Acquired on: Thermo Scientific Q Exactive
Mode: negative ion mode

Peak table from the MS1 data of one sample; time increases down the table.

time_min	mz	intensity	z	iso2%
5.71	110.025	3.6e4	-	-
5.71	166.051	3.6e4	-	-
5.72	281.108	2.1e5	-	-
5.72	179.918	1.9e5	-	-
5.72	243.010	1.3e5	-	-
5.72	112.923	1.2e5	-	-
5.72	74.024	7.1e4	-	-
5.72	160.907	5.1e4	-	-
5.72	269.889	5.0e4	-	-
5.72	206.942	4.3e4	-	-
5.72	135.929	4.0e4	-	-
5.72	251.097	3.7e4	-	-
5.72	122.035	3.6e4	-	-
5.72	181.135	3.4e4	-	-
5.73	148.907	2.8e5	-	-
5.73	138.020	2.4e5	-	-
5.73	186.104	1.4e5	-	-
5.73	159.066	7.7e4	-	-
5.73	96.960	5.3e4	-	-
5.73	217.836	3.6e4	-	-
5.74	155.874	3.9e5	-	-
5.74	134.866	3.9e5	-	-
5.74	116.935	2.7e5	-	-
5.74	174.992	1.8e5	-	-
5.74	126.056	1.4e5	-	-
5.74	182.920	1.3e5	-	-
5.74	224.803	1.1e5	-	-
5.74	215.837	9.5e4	-	-
5.74	245.845	8.5e4	-	-
5.74	236.879	8.4e4	-	-
5.74	84.028	8.0e4	-	-
5.74	247.843	7.5e4	-	-
5.74	184.919	7.3e4	-	-
5.74	219.002	7.3e4	-	-
5.74	238.877	6.7e4	-	-
5.74	177.077	6.3e4	-	-
5.74	159.869	6.1e4	-	-
5.74	166.015	5.6e4	-	-
5.74	94.030	5.4e4	-	-
5.74	278.929	5.4e4	-	-
5.74	376.906	4.7e4	-	-
5.74	72.009	4.4e4	-	-
5.74	242.176	3.3e4	-	-
5.75	104.021	3.8e5	-	-
5.75	162.940	2.4e5	-	-
5.75	165.038	2.4e5	-	-
5.75	173.956	1.9e5	-	-
5.75	145.051	1.7e5	-	-
5.75	136.862	1.5e5	-	-
5.75	182.922	1.5e5	-	-
5.75	158.910	1.2e5	-	-
5.75	119.976	1.1e5	-	-
5.75	164.042	1.0e5	-	-
5.75	116.929	9.3e4	-	-
5.75	74.024	9.0e4	-	-
5.75	157.871	8.5e4	-	-
5.75	95.025	8.1e4	-	-
5.75	138.860	8.0e4	-	-
5.75	100.004	5.9e4	-	-
5.75	135.971	5.0e4	-	-
5.75	103.025	4.1e4	-	-
5.75	203.930	3.9e4	-	-
5.75	169.850	3.4e4	-	-
5.76	156.912	3.8e5	-	-
5.76	158.939	2.1e5	-	-
5.76	94.981	1.8e5	-	-
5.76	157.087	1.6e5	-	-
5.76	251.071	1.2e5	-	-
5.76	158.909	8.2e4	-	-
5.76	376.963	5.9e4	-	-
5.76	87.020	4.5e4	-	-
5.77	113.061	3.0e5	-	-
5.77	418.974	2.7e5	-	-
5.77	265.075	2.0e5	-	-
5.77	203.028	2.0e5	-	-
5.77	240.992	1.9e5	-	-
5.77	363.202	1.5e5	-	-
5.77	305.160	1.0e5	-	-
5.77	111.045	1.0e5	-	-
5.77	333.155	8.8e4	-	-
5.77	317.160	7.8e4	-	-
5.77	120.017	7.1e4	-	-
5.77	316.979	6.3e4	-	-
5.77	213.150	4.7e4	-	-
5.77	102.056	4.2e4	-	-
5.77	180.038	3.6e4	-	-
5.78	299.006	3.1e5	-	-
5.78	180.957	2.7e5	-	-
5.78	364.060	2.3e5	-	-
5.78	459.327	1.8e5	-	-
5.78	142.996	1.7e5	-	-
5.78	182.955	1.4e5	-	-
5.78	122.022	1.4e5	-	-
5.78	201.057	1.2e5	-	-
5.78	519.348	1.2e5	-	-
5.79	203.032	2.8e5	-	-
5.79	142.073	2.8e5	-	-
5.79	381.009	2.7e5	-	-
5.79	346.019	2.3e5	-	-
5.79	225.994	2.0e5	-	-
5.79	307.998	1.8e5	-	-
5.79	528.066	1.4e5	-	-
5.79	197.043	1.4e5	-	-
5.79	283.029	1.2e5	-	-
5.79	142.966	1.2e5	-	-
5.79	264.016	9.6e4	-	-
5.80	282.057	3.6e5	-	-
5.80	813.014	2.7e5	-	-
5.80	469.349	2.0e5	-	-
5.80	82.003	1.9e5	-	-
5.80	390.001	1.7e5	-	-
5.80	545.015	6.7e4	-	-
5.81	362.982	3.1e5	-	-
5.81	82.002	7.3e4	-	-
5.82	141.178	2.5e5	-	-
5.83	537.016	3.4e5	-	-
5.83	550.621	3.3e5	-	-
5.83	636.043	2.9e5	-	-
5.83	632.529	2.0e5	-	-
5.83	97.027	8.4e4	-	-
5.83	769.024	7.9e4	-	-
5.83	282.975	7.0e4	-	-
5.84	674.539	3.6e5	-	-
5.84	280.978	3.4e5	-	-
5.84	82.003	2.5e5	-	-
5.84	718.047	2.3e5	-	-
5.84	128.005	2.0e5	-	-
5.84	740.003	2.0e5	-	-
5.84	444.984	1.9e5	-	-
5.84	374.006	9.9e4	-	-
5.84	374.014	9.5e4	-	-
5.85	472.036	3.0e5	-	-
5.86	768.522	3.0e5	-	-
5.86	973.026	2.3e5	-	-
5.87	921.047	3.7e5	2	-
5.87	891.024	3.7e5	-	-
5.87	881.049	3.7e5	-	-
5.87	226.027	2.0e5	-	-
5.87	125.993	9.6e4	-	-
5.87	85.595	6.1e4	-	-
5.88	727.520	2.9e5	-	-
5.88	140.749	1.0e5	-	-
5.88	757.042	3.8e5	-	-
5.88	897.498	3.1e5	-	-
5.88	932.025	2.7e5	1	-
5.88	619.020	2.2e5	-	-
5.88	210.000	2.0e5	-	-
5.88	633.547	2.0e5	-	-
5.88	691.187	1.8e5	-	-
5.88	577.549	8.4e4	-	-
5.88	292.003	7.4e4	-	-
5.89	891.525	2.1e5	-	-
5.89	113.993	1.8e5	-	-
5.89	224.130	1.2e5	-	-
5.90	526.987	1.4e5	-	-
5.91	124.002	3.9e5	-	-
5.91	550.617	2.9e5	-	-
5.91	850.524	2.4e5	2	-
5.91	632.523	1.5e5	-	-
5.92	198.975	2.7e5	-	-
5.92	463.012	2.2e5	-	-
5.92	701.022	9.5e4	-	-
5.93	686.519	3.0e5	-	-
5.93	904.008	2.0e5	-	-
5.94	308.031	3.4e5	-	-
5.94	139.748	7.3e4	-	-
5.95	604.014	2.5e5	-	-
5.95	469.358	2.2e5	-	-
5.95	591.024	2.1e5	-	-
5.95	921.048	2.0e5	-	-
5.95	428.022	2.0e5	-	-
5.96	528.066	3.8e5	-	-
5.96	225.027	3.1e5	-	-
5.96	138.988	2.9e5	-	-
5.96	264.015	1.9e5	-	-
5.96	551.451	1.3e5	-	-
5.97	130.060	1.7e5	-	-
5.97	120.038	1.0e5	-	-
5.98	658.000	1.6e5	-	-
5.98	619.019	1.3e5	-	-
5.98	851.025	1.3e5	-	-
5.98	932.526	1.3e5	-	-
5.98	140.750	1.1e5	-	-
5.98	137.991	1.1e5	-	-
5.99	553.011	2.9e5	-	-
5.99	238.994	2.2e5	-	-
5.99	780.000	2.1e5	-	-
5.99	140.009	1.8e5	-	-
5.99	545.015	1.7e5	-	-
5.99	692.072	1.4e5	-	-
6.00	140.856	2.6e5	-	-
6.00	610.069	1.8e5	-	-
6.00	199.170	1.1e5	-	-
6.00	510.024	1.1e5	-	-
6.01	140.993	3.5e5	-	-
6.01	575.996	1.6e5	-	-
6.01	365.031	1.1e5	-	-
6.01	102.056	4.9e4	-	-
6.02	140.856	2.2e5	-	-
6.02	697.997	1.8e5	-	-
6.02	157.012	1.0e5	-	-
6.02	273.053	1.5e5	-	-
6.02	862.002	1.5e5	-	-
6.02	199.009	1.0e5	-	-
6.02	140.749	9.3e4	-	-
6.02	223.057	5.6e4	-	-
6.02	480.985	5.2e4	-	-
6.02	892.027	4.7e4	-	-
6.02	472.036	4.5e4	-	-
6.02	551.444	4.1e4	-	-
6.02	125.993	3.4e4	-	-
6.03	381.009	3.1e5	-	-
6.03	615.994	2.1e5	-	-
6.03	780.502	1.1e5	-	-
6.03	365.064	1.1e5	-	-
6.03	903.506	7.1e4	-	-
6.03	322.000	5.2e4	-	-
6.04	635.014	9.9e4	-	-
6.04	627.018	9.7e4	-	-
6.04	121.014	8.6e4	-	-
6.04	135.045	8.5e4	-	-
6.04	447.067	8.5e4	-	-
6.04	137.991	8.1e4	-	-
6.04	136.967	3.4e4	-	-
6.05	141.966	2.9e5	3	-
6.05	122.022	1.5e5	-	-
6.05	709.978	1.5e5	-	-
6.05	182.955	1.2e5	-	-
6.05	390.294	1.0e5	-	-
6.05	468.707	8.7e4	-	-
6.05	202.058	3.4e4	-	-
6.06	245.043	3.4e5	-	-
6.06	386.785	2.3e5	-	-
6.06	180.957	2.3e5	-	-
6.06	142.996	1.7e5	-	-
6.06	251.071	9.3e4	-	-
6.06	533.991	9.2e4	-	-
6.06	318.974	4.1e4	-	-
6.07	417.322	2.8e5	-	-
6.07	459.326	2.2e5	-	-
6.07	142.073	2.2e5	-	-
6.07	328.984	2.0e5	-	-
6.07	180.038	1.3e5	-	-
6.07	926.964	9.0e4	-	-
6.07	398.982	8.6e4	-	-
6.07	137.061	8.0e4	-	-
6.07	142.966	7.5e4	-	-
6.08	141.043	1.2e5	-	-
6.08	241.108	7.3e4	-	-
6.09	141.000	3.6e5	-	-
6.09	119.054	2.1e5	-	-
6.09	265.075	1.8e5	1	-
6.09	316.979	1.2e5	-	-
6.09	141.125	8.7e4	-	-
6.09	331.176	6.9e4	-	-
6.09	140.970	6.6e4	-	-
6.09	141.059	6.5e4	-	-
6.09	97.029	6.4e4	-	-
6.09	199.134	5.8e4	-	-
6.09	182.013	3.7e4	-	-
6.10	390.001	2.8e5	-	-
6.10	130.061	2.2e5	-	-
6.10	320.034	1.5e5	-	-
6.10	402.037	1.4e5	-	-
6.10	554.006	6.7e4	-	-
6.10	128.045	6.5e4	-	-
6.10	461.275	5.3e4	-	-
6.10	586.973	5.3e4	-	-
6.11	113.061	2.4e5	-	-
6.11	472.003	1.1e5	-	-
6.11	627.975	9.0e4	-	-
6.11	95.050	6.3e4	-	-
6.11	648.046	5.1e4	-	-
6.11	137.028	4.8e4	-	-
6.12	105.017	3.9e5	-	-
6.12	307.998	2.3e5	-	-
6.12	197.049	1.0e5	-	-
6.12	120.017	9.1e4	-	-
6.12	484.040	7.8e4	-	-
6.12	450.980	7.0e4	-	-
6.12	594.988	5.6e4	-	-
6.13	225.994	2.9e5	-	-
6.13	97.066	1.8e5	-	-
6.13	168.066	1.5e5	-	-
6.13	363.202	1.5e5	-	-
6.13	238.031	1.3e5	-	-
6.13	321.155	1.1e5	-	-
6.13	94.972	9.0e4	-	-
6.13	519.347	8.8e4	-	-
6.13	297.153	8.5e4	-	-
6.13	319.176	7.9e4	-	-
6.13	377.218	7.4e4	-	-
6.13	99.047	7.1e4	-	-
6.13	352.213	7.0e4	-	-
6.13	495.281	6.1e4	-	-
6.13	532.982	5.9e4	-	-
6.13	357.192	5.9e4	-	-
6.13	433.244	5.8e4	-	-
6.13	359.208	5.4e4	-	-
6.13	165.041	5.2e4	-	-
6.13	475.254	4.8e4	-	-
6.13	195.103	4.8e4	-	-
6.13	303.181	4.7e4	-	-
6.13	300.009	4.5e4	-	-
6.14	259.091	2.6e5	-	-
6.14	99.045	1.3e5	-	-
6.14	333.155	1.1e5	-	-
6.14	391.197	8.3e4	-	-
6.14	403.233	7.7e4	-	-
6.14	165.028	6.9e4	-	-
6.14	453.234	6.1e4	-	-
6.14	435.223	5.6e4	-	-
6.14	379.234	5.1e4	-	-
6.14	151.076	4.8e4	-	-
6.14	451.255	4.8e4	-	-
6.14	200.144	4.4e4	-	-
6.14	345.156	4.4e4	-	-
6.14	535.312	4.3e4	-	-
6.14	283.155	4.0e4	-	-
6.14	263.150	3.9e4	-	-
6.15	155.071	2.9e5	-	-
6.15	379.197	1.7e5	1	-
6.15	437.239	1.6e5	-	-
6.15	305.160	1.6e5	-	-
6.15	163.024	1.2e5	-	-
6.15	375.202	1.1e5	-	-
6.15	419.228	1.0e5	-	-
6.15	361.187	9.4e4	-	-
6.15	72.009	8.9e4	-	-
6.15	477.270	8.9e4	-	-
6.15	246.042	8.7e4	-	-
6.15	273.134	8.3e4	-	-
6.15	346.260	8.0e4	-	-
6.15	277.129	7.2e4	-	-
6.15	393.213	6.3e4	-	-
6.15	215.065	6.0e4	-	-
6.15	217.108	5.4e4	-	-
6.15	449.239	5.3e4	-	-
6.15	291.145	5.1e4	-	-
6.15	415.233	5.0e4	-	-
6.15	92.034	4.9e4	-	-
6.15	395.228	4.9e4	-	-
6.15	417.213	4.7e4	-	-
6.15	463.255	4.6e4	-	-
6.15	431.228	4.5e4	-	-
6.15	435.260	4.4e4	-	-
6.15	479.286	4.1e4	-	-
6.15	511.275	4.1e4	-	-
6.15	319.140	3.8e4	-	-
6.15	377.182	3.5e4	-	-
6.16	164.039	2.0e5	-	-
6.16	311.169	1.5e5	-	-
6.16	325.184	1.2e5	-	-
6.16	317.160	1.1e5	-	-
6.16	421.244	8.5e4	1	-
6.16	111.045	7.5e4	-	-
6.16	299.150	6.7e4	-	-
6.16	335.171	6.4e4	-	-
6.16	418.325	6.2e4	-	-
6.16	167.071	5.9e4	-	-
6.16	301.166	5.1e4	-	-
6.16	102.020	4.9e4	-	-
6.16	321.192	4.8e4	-	-
6.16	196.011	4.5e4	-	-
6.16	289.129	4.3e4	-	-
6.16	373.186	4.2e4	-	-
6.16	181.035	4.2e4	-	-
6.16	177.092	3.5e4	-	-
6.16	329.161	3.4e4	-	-
6.17	279.092	1.9e5	-	-
6.17	224.166	8.7e4	-	-
6.17	206.983	6.4e4	-	-
6.17	239.060	6.3e4	-	-
6.17	460.330	6.2e4	-	-
6.17	184.098	5.6e4	-	-
6.17	275.150	5.3e4	-	-
6.17	261.134	4.3e4	-	-
6.17	230.103	3.8e4	-	-
6.17	315.145	3.7e4	-	-
6.17	118.010	3.5e4	-	-
6.17	364.206	3.3e4	-	-
6.18	215.051	1.1e5	-	-
6.18	128.045	7.5e4	-	-
6.18	129.976	5.5e4	-	-
6.18	598.954	5.0e4	-	-
6.18	136.017	4.1e4	-	-
6.19	148.906	1.8e5	-	-
6.19	87.020	6.5e4	-	-
6.19	141.179	6.1e4	-	-
6.19	110.036	3.8e4	-	-
6.19	164.072	6.8e4	-	-
6.20	159.002	1.6e5	-	-
6.20	162.940	5.2e4	-	-
6.21	148.906	2.4e5	-	-
6.21	150.921	2.1e5	-	-
6.21	183.005	4.4e4	-	-
6.21	166.051	3.5e4	-	-
6.22	148.950	1.1e5	-	-
6.22	122.025	6.5e4	-	-
6.22	165.939	5.1e4	-	-
